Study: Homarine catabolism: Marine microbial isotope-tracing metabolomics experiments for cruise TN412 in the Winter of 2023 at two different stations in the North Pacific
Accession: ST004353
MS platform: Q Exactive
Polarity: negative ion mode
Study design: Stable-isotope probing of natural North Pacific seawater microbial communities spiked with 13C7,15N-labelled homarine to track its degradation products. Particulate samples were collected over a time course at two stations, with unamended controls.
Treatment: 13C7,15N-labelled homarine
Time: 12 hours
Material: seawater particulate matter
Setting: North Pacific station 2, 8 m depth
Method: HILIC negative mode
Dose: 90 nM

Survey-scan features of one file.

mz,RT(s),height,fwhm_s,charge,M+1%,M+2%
87.044,1474,3.2e5,88,-,-,-
182.955,1474,1.4e5,13,-,-,-
112.014,1474,8.3e4,52,-,-,-
169.061,1474,7.1e4,57,-,-,-
139.062,1474,6.0e4,13,-,-,-
124.014,1474,1.7e5,51,-,-,-
123.030,1474,1.3e5,20,-,-,-
80.013,1474,1.1e5,12,-,-,-
117.030,1474,7.8e4,16,-,-,-
84.021,1474,6.8e4,7,-,-,-
115.075,1475,3.2e5,130,-,-,-
312.903,1475,2.9e5,27,-,-,-
139.014,1475,1.7e5,53,-,-,-
88.003,1475,1.5e5,59,-,-,-
119.035,1475,8.4e4,34,-,-,-
142.962,1475,8.0e4,15,-,-,-
156.041,1476,1.7e5,64,-,-,-
213.074,1476,1.4e5,8,-,-,-
181.958,1476,1.1e5,13,-,-,-
168.972,1476,1.0e5,6,-,-,-
262.908,1477,3.8e5,20,-,-,-
93.033,1477,3.4e5,81,-,-,-
328.880,1477,3.0e5,24,-,-,-
99.027,1477,1.6e5,10,-,-,-
151.062,1477,1.5e5,66,-,-,-
209.068,1477,1.4e5,46,-,-,-
99.055,1477,1.2e5,50,-,-,-
223.083,1477,8.5e4,12,-,-,-
101.035,1478,3.0e5,58,-,-,-
126.019,1478,2.1e5,56,-,-,-
87.019,1478,1.8e5,82,-,-,-
410.867,1478,1.5e5,5,-,-,-
77.013,1478,9.1e4,13,-,-,-
238.913,1478,8.0e4,9,-,-,-
73.028,1479,2.3e5,34,-,-,-
94.040,1479,1.3e5,67,-,-,-
181.072,1479,1.3e5,22,-,-,-
258.909,1479,1.1e5,10,-,-,-
83.032,1479,8.0e4,36,-,-,-
418.866,1480,3.2e5,16,-,-,-
129.030,1480,2.8e5,63,-,-,-
283.906,1480,2.7e5,10,-,-,-
79.029,1480,2.6e5,66,-,-,-
162.030,1480,1.9e5,60,-,-,-
357.386,1480,1.8e5,7,-,-,-
159.030,1480,1.6e5,8,-,-,-
96.027,1480,1.0e5,27,-,-,-
61.036,1480,1.0e5,5,-,-,-
112.984,1480,9.2e4,21,-,-,-
442.852,1482,3.9e5,18,-,-,-
378.874,1482,2.0e5,10,-,-,-
463.351,1482,1.9e5,8,-,-,-
337.390,1482,1.7e5,6,-,-,-
273.925,1482,1.0e5,6,-,-,-
176.046,1483,3.2e5,38,-,-,-
182.056,1483,2.3e5,70,-,-,-
132.019,1483,2.0e5,36,-,-,-
190.062,1483,1.7e5,8,-,-,-
141.066,1483,1.2e5,13,-,-,-
123.950,1483,1.0e5,11,-,-,-
434.844,1484,2.1e5,12,-,-,-
101.023,1484,2.0e5,12,-,-,-
116.034,1484,1.9e5,50,-,-,-
177.041,1484,1.9e5,10,-,-,-
100.039,1485,3.7e5,72,-,-,-
85.040,1485,3.0e5,77,-,-,-
556.806,1485,2.5e5,8,-,-,-
524.830,1485,2.2e5,12,-,-,-
121.029,1485,2.1e5,64,-,-,-
127.014,1485,1.9e5,68,-,-,-
496.337,1485,2.0e5,8,2,85,-
576.802,1485,1.9e5,15,-,-,-
410.368,1485,1.7e5,11,-,-,-
168.961,1485,1.4e5,7,-,-,-
203.057,1486,2.3e5,20,-,-,-
117.020,1486,1.6e5,16,-,-,-
343.897,1487,2.7e5,15,-,-,-
402.372,1487,2.6e5,9,-,-,-
165.041,1487,2.2e5,77,-,-,-
71.013,1487,1.9e5,63,-,-,-
129.091,1487,1.2e5,34,-,-,-
747.787,1487,1.2e5,5,-,-,-
151.062,1488,1.7e5,9,-,-,-
717.446,1489,1.9e5,7,-,-,-
523.820,1489,1.9e5,7,-,-,-
102.055,1489,1.6e5,9,-,-,-
177.077,1490,2.9e5,17,-,-,-
655.789,1490,2.4e5,6,-,-,-
143.045,1490,2.4e5,15,-,-,-
873.379,1490,2.3e5,9,-,-,-
205.073,1490,2.2e5,67,-,-,-
128.034,1490,2.2e5,61,-,-,-
214.081,1490,2.0e5,14,-,-,-
102.989,1492,2.0e5,14,-,-,-
199.955,1494,2.1e5,14,-,-,-
72.008,1495,3.9e5,74,-,-,-
754.752,1495,2.5e5,11,-,-,-
213.073,1495,2.3e5,15,-,-,-
155.964,1495,1.5e5,9,-,-,-
143.107,1496,2.0e5,50,-,-,-
226.881,1496,1.7e5,17,-,-,-
127.050,1497,3.6e5,5,-,-,-
84.027,1497,3.0e5,77,-,-,-
87.008,1497,2.4e5,7,-,-,-
123.997,1497,1.4e5,13,-,-,-
